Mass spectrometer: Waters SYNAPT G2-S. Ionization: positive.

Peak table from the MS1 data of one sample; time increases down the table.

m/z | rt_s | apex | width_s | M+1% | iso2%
341.114 | 409 | 6.6e2 | 6 | - | -
428.029 | 410 | 5.8e2 | 6 | - | -
341.111 | 411 | 4.2e2 | 7 | - | -
476.304 | 416 | 6.9e2 | 8 | - | -
136.062 | 418 | 5.9e2 | 9 | - | -
517.691 | 420 | 4.6e2 | 3 | - | -
428.029 | 421 | 6.4e2 | 6 | - | -
520.332 | 425 | 7.7e2 | 5 | - | -
564.357 | 433 | 5.9e2 | 6 | - | -
608.378 | 438 | 4.8e2 | 12 | - | -
140.002 | 441 | 7.9e2 | 20 | - | -
652.406 | 444 | 4.8e2 | 4 | - | -
171.148 | 449 | 4.8e2 | 13 | - | -
455.221 | 450 | 6.9e2 | 6 | 19 | -
696.434 | 450 | 4.7e2 | 11 | - | -
975.489 | 453 | 4.8e2 | 7 | - | -
1000.814 | 454 | 6.3e2 | 5 | - | -
1001.144 | 456 | 5.3e2 | 7 | - | -
1000.479 | 456 | 6.0e2 | 5 | 65 | -
445.310 | 456 | 4.7e2 | 15 | - | -
384.233 | 456 | 4.3e2 | 14 | - | -
427.300 | 462 | 1.7e3 | 13 | 32 | -
409.290 | 462 | 6.6e2 | 11 | - | -
266.170 | 466 | 1.1e3 | 8 | - | -
226.179 | 467 | 9.1e2 | 5 | - | -
208.169 | 469 | 6.6e2 | 5 | - | -
182.190 | 471 | 8.6e3 | 13 | 15 | -
1078.513 | 471 | 5.1e2 | 9 | - | -
210.185 | 473 | 8.8e2 | 9 | - | -
1078.716 | 473 | 6.3e2 | 4 | - | -
136.062 | 481 | 4.6e2 | 13 | - | -
184.169 | 483 | 1.2e3 | 10 | - | -
309.211 | 483 | 8.3e2 | 6 | - | -
611.298 | 485 | 4.9e2 | 10 | - | -
309.215 | 488 | 4.9e2 | 10 | - | -
447.614 | 493 | 7.0e2 | 2 | - | -
894.223 | 494 | 7.4e2 | 11 | - | -
994.486 | 494 | 5.1e2 | 10 | - | -
999.148 | 494 | 4.9e2 | 6 | - | -
380.117 | 494 | 4.7e2 | 10 | - | -
